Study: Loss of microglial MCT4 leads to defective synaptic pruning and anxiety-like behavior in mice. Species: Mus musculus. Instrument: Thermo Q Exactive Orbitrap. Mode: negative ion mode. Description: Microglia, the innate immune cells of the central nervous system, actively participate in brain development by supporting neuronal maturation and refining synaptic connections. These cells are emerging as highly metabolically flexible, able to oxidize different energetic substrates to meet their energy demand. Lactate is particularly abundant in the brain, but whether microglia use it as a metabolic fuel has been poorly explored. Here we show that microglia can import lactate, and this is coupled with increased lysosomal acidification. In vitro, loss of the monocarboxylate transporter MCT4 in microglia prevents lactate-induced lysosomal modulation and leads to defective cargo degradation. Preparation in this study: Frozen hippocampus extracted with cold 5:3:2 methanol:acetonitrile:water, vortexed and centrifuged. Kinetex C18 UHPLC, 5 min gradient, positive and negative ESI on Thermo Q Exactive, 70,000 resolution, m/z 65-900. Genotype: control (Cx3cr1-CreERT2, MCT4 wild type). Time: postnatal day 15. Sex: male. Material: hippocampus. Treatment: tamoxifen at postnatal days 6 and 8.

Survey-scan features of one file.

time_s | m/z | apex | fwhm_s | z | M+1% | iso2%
26 | 206.897 | 2.7e3 | 7 | - | - | -
27 | 166.930 | 3.0e3 | 7 | - | - | -
28 | 84.989 | 8.3e4 | 2 | - | - | -
28 | 187.009 | 1.6e4 | 9 | - | - | -
28 | 201.025 | 1.2e4 | 9 | - | - | -
28 | 172.993 | 1.2e4 | 12 | - | - | -
28 | 214.948 | 4.6e3 | 14 | - | - | -
28 | 152.970 | 3.5e3 | 14 | - | - | -
28 | 147.066 | 3.0e3 | 5 | - | - | -
28 | 159.101 | 3.0e3 | 3 | - | - | -
28 | 172.885 | 4.2e3 | 15 | - | - | -
29 | 208.960 | 6.0e3 | 6 | - | - | -
29 | 199.918 | 4.0e3 | 28 | - | - | -
29 | 178.971 | 2.7e3 | 12 | - | - | -
29 | 84.989 | 7.7e4 | 2 | - | - | -
29 | 158.977 | 7.0e3 | 9 | - | - | -
29 | 228.964 | 5.2e3 | 4 | - | - | -
29 | 130.982 | 3.9e3 | 9 | - | - | -
29 | 159.014 | 3.9e3 | 7 | - | - | -
30 | 144.998 | 5.1e3 | 11 | - | - | -
30 | 238.912 | 3.8e3 | 4 | - | - | -
30 | 342.044 | 6.5e4 | 2 | - | - | -
30 | 216.051 | 6.3e4 | 3 | - | - | -
30 | 240.051 | 2.9e4 | 2 | - | - | -
30 | 216.853 | 2.9e4 | 2 | - | - | -
30 | 128.526 | 1.6e4 | 3 | - | - | -
31 | 71.012 | 5.4e4 | 1 | - | - | -
31 | 200.055 | 5.2e4 | 2 | - | - | -
31 | 370.055 | 4.7e4 | 2 | - | - | -
31 | 607.173 | 4.0e4 | 2 | - | - | -
31 | 201.561 | 3.3e4 | 2 | - | - | -
31 | 155.045 | 1.7e4 | 3 | - | - | -
31 | 144.029 | 8.1e3 | 1 | - | - | -
31 | 242.028 | 9.5e4 | 2 | - | - | -
31 | 500.113 | 5.1e4 | 1 | - | - | -
31 | 462.066 | 4.0e4 | 2 | - | - | -
31 | 205.035 | 2.9e4 | 3 | - | - | -
31 | 353.004 | 2.8e4 | 2 | - | - | -
31 | 289.981 | 2.5e4 | 2 | - | - | -
32 | 257.993 | 1.0e5 | 2 | - | - | -
32 | 336.050 | 9.4e4 | 2 | - | - | -
32 | 479.108 | 7.3e4 | 2 | - | - | -
32 | 330.044 | 7.2e4 | 2 | - | - | -
32 | 562.083 | 7.2e4 | 1 | - | - | -
32 | 401.050 | 7.0e4 | 1 | - | - | -
32 | 387.035 | 6.9e4 | 2 | - | - | -
32 | 247.057 | 6.9e4 | 2 | - | - | -
32 | 478.131 | 6.7e4 | 1 | - | - | -
32 | 281.045 | 6.2e4 | 2 | - | - | -
32 | 293.990 | 5.5e4 | 1 | - | - | -
32 | 236.023 | 4.9e4 | 2 | - | - | -
32 | 256.043 | 4.1e4 | 2 | - | - | -
32 | 159.984 | 4.0e4 | 2 | - | - | -
32 | 405.008 | 3.9e4 | 1 | - | - | -
32 | 628.055 | 3.7e4 | 2 | - | - | -
32 | 98.954 | 3.7e4 | 3 | - | - | -
32 | 535.036 | 3.6e4 | 1 | - | - | -
32 | 290.979 | 3.6e4 | 2 | - | - | -
32 | 137.039 | 3.5e4 | 2 | - | - | -
32 | 306.939 | 3.5e4 | 3 | - | - | -
32 | 210.028 | 3.4e4 | 2 | - | - | -
32 | 175.998 | 3.2e4 | 2 | - | - | -
32 | 406.006 | 3.0e4 | 2 | - | - | -
32 | 309.039 | 2.9e4 | 2 | - | - | -
32 | 129.042 | 2.7e4 | 2 | - | - | -
32 | 320.978 | 2.5e4 | 3 | - | - | -
32 | 271.057 | 2.3e4 | 3 | - | - | -
32 | 360.048 | 2.2e4 | 1 | - | - | -
32 | 587.029 | 2.1e4 | 1 | - | - | -
32 | 409.017 | 1.2e4 | 2 | - | - | -
32 | 112.039 | 9.6e4 | 2 | - | - | -
32 | 100.998 | 9.3e4 | 4 | - | - | -
32 | 232.939 | 6.3e4 | 2 | - | - | -
32 | 184.985 | 6.1e4 | 2 | - | - | -
32 | 182.995 | 4.3e4 | 2 | - | - | -
32 | 536.068 | 4.1e4 | 2 | - | - | -
32 | 231.061 | 4.0e4 | 2 | - | - | -
32 | 402.994 | 3.7e4 | 2 | - | - | -
32 | 302.099 | 3.7e4 | 2 | - | - | -
32 | 588.074 | 3.4e4 | 2 | - | - | -
32 | 435.119 | 3.2e4 | 1 | - | - | -
32 | 306.040 | 3.0e4 | 3 | - | - | -
32 | 422.985 | 3.0e4 | 1 | - | - | -
32 | 243.062 | 2.4e4 | 2 | - | - | -
32 | 204.050 | 2.2e4 | 1 | - | - | -
32 | 214.968 | 2.2e4 | 1 | - | - | -
32 | 306.057 | 1.6e4 | 1 | - | - | -
32 | 73.028 | 1.0e5 | 2 | - | - | -
32 | 306.960 | 9.9e4 | 2 | - | - | -
32 | 268.916 | 9.4e4 | 1 | - | - | -
32 | 176.526 | 8.1e4 | 2 | - | - | -
32 | 306.066 | 7.4e4 | 3 | - | - | -
32 | 145.049 | 7.3e4 | 2 | - | - | -
32 | 421.987 | 7.0e4 | 1 | - | - | -
32 | 317.098 | 6.6e4 | 2 | - | - | -
32 | 563.112 | 5.7e4 | 2 | - | - | -
32 | 246.939 | 5.7e4 | 3 | - | - | -
32 | 307.958 | 5.5e4 | 2 | - | - | -
32 | 604.069 | 4.3e4 | 2 | - | - | -
32 | 352.045 | 4.3e4 | 1 | - | - | -
32 | 358.947 | 4.0e4 | 1 | - | - | -
32 | 308.956 | 3.4e4 | 2 | - | - | -
32 | 560.079 | 2.9e4 | 1 | - | - | -
32 | 202.949 | 2.7e4 | 2 | - | - | -
32 | 442.017 | 2.4e4 | 1 | - | - | -
32 | 318.094 | 1.9e4 | 2 | - | - | -
32 | 337.034 | 1.2e4 | 2 | - | - | -
33 | 489.041 | 1.0e5 | 1 | - | - | -
33 | 103.002 | 6.8e4 | 2 | - | - | -
33 | 583.058 | 6.2e4 | 2 | - | - | -
33 | 429.020 | 6.1e4 | 2 | - | - | -
33 | 243.027 | 5.9e4 | 2 | - | - | -
33 | 459.031 | 5.3e4 | 2 | - | - | -
33 | 378.981 | 4.7e4 | 2 | - | - | -
33 | 131.034 | 4.2e4 | 2 | - | - | -
33 | 328.936 | 3.3e4 | 1 | - | - | -
33 | 386.033 | 3.2e4 | 3 | - | - | -
33 | 168.529 | 3.1e4 | 4 | - | - | -
33 | 198.892 | 2.0e4 | 1 | - | - | -
33 | 258.073 | 1.8e4 | 2 | - | - | -
33 | 248.934 | 1.6e4 | 1 | - | - | -
33 | 387.009 | 8.3e4 | 1 | - | - | -
33 | 382.550 | 6.3e4 | 2 | - | - | -
33 | 398.026 | 6.3e4 | 1 | - | - | -
33 | 230.990 | 5.6e4 | 1 | - | - | -
33 | 412.881 | 9.1e4 | 2 | - | - | -
33 | 671.075 | 8.5e4 | 2 | - | - | -
33 | 424.965 | 7.1e4 | 1 | - | - | -
33 | 154.974 | 3.8e4 | 5 | - | - | -
33 | 302.044 | 1.7e4 | 2 | - | - | -
34 | 208.961 | 1.0e5 | 2 | - | - | -
34 | 558.004 | 8.8e4 | 1 | - | - | -
34 | 466.998 | 6.7e4 | 2 | - | - | -
34 | 564.974 | 6.6e4 | 2 | - | - | -
34 | 402.037 | 6.3e4 | 2 | - | - | -
34 | 738.946 | 5.3e4 | 1 | - | - | -
34 | 178.939 | 4.2e4 | 2 | - | - | -
34 | 198.917 | 4.2e4 | 2 | - | - | -
34 | 86.760 | 3.3e4 | 2 | - | - | -
34 | 80.962 | 3.1e4 | 3 | - | - | -
34 | 533.103 | 2.9e4 | 3 | - | - | -
34 | 111.007 | 1.1e5 | 4 | - | - | -
34 | 274.104 | 1.0e5 | 2 | - | - | -
34 | 279.566 | 1.0e5 | 2 | - | - | -
34 | 331.071 | 9.9e4 | 2 | - | - | -
34 | 275.125 | 9.4e4 | 2 | - | - | -
34 | 241.011 | 9.4e4 | 2 | - | - | -
34 | 320.054 | 9.2e4 | 3 | - | - | -
34 | 253.049 | 9.0e4 | 2 | - | - | -
34 | 199.000 | 8.7e4 | 3 | - | - | -
34 | 251.988 | 8.4e4 | 2 | - | - | -
34 | 233.077 | 8.2e4 | 2 | - | - | -
34 | 288.083 | 8.2e4 | 3 | - | - | -
34 | 341.999 | 8.0e4 | 2 | - | - | -
34 | 197.894 | 7.0e4 | 3 | - | - | -
34 | 656.145 | 6.8e4 | 1 | - | - | -
34 | 138.979 | 6.7e4 | 3 | - | - | -
34 | 371.014 | 6.5e4 | 1 | - | - | -
34 | 203.066 | 6.2e4 | 3 | - | - | -
34 | 85.028 | 6.1e4 | 5 | - | - | -
34 | 363.981 | 5.8e4 | 1 | - | - | -
34 | 193.023 | 5.8e4 | 4 | - | - | -
34 | 154.927 | 5.7e4 | 4 | - | - | -
34 | 547.120 | 5.2e4 | 2 | - | - | -
34 | 585.076 | 5.0e4 | 2 | - | - | -
34 | 245.970 | 4.9e4 | 2 | - | - | -
34 | 397.039 | 4.9e4 | 2 | - | - | -
34 | 260.088 | 4.3e4 | 2 | - | - | -
34 | 100.039 | 4.2e4 | 2 | - | - | -
34 | 150.888 | 4.1e4 | 3 | - | - | -
34 | 183.969 | 4.0e4 | 2 | - | - | -
34 | 248.968 | 3.5e4 | 2 | - | - | -
34 | 204.004 | 9.7e4 | 3 | - | - | -
34 | 321.087 | 8.3e4 | 2 | - | - | -
34 | 475.989 | 7.7e4 | 2 | - | - | -
34 | 560.140 | 7.2e4 | 2 | - | - | -
34 | 279.083 | 6.6e4 | 2 | - | - | -
34 | 258.038 | 6.2e4 | 2 | - | - | -
34 | 684.011 | 5.9e4 | 2 | - | - | -
34 | 433.942 | 5.7e4 | 1 | - | - | -
34 | 434.097 | 5.5e4 | 1 | - | - | -
34 | 171.040 | 5.5e4 | 2 | - | - | -
34 | 105.018 | 5.3e4 | 3 | - | - | -
34 | 238.939 | 5.1e4 | 2 | - | - | -
34 | 523.074 | 5.1e4 | 2 | - | - | -
34 | 333.049 | 5.1e4 | 2 | - | - | -
34 | 138.889 | 4.9e4 | 1 | - | - | -
34 | 125.993 | 4.7e4 | 1 | - | - | -
34 | 95.951 | 4.7e4 | 2 | - | - | -
34 | 231.098 | 4.5e4 | 2 | - | - | -
34 | 193.034 | 4.2e4 | 2 | - | - | -
34 | 145.013 | 4.2e4 | 2 | - | - | -
34 | 363.034 | 3.9e4 | 4 | - | - | -
34 | 315.080 | 3.9e4 | 2 | - | - | -
34 | 429.057 | 3.5e4 | 2 | - | - | -
34 | 185.012 | 3.5e4 | 1 | - | - | -
34 | 124.006 | 3.3e4 | 1 | - | - | -
34 | 270.073 | 3.0e4 | 4 | - | - | -
34 | 222.968 | 3.0e4 | 1 | - | - | -
34 | 470.081 | 2.8e4 | 1 | - | - | -
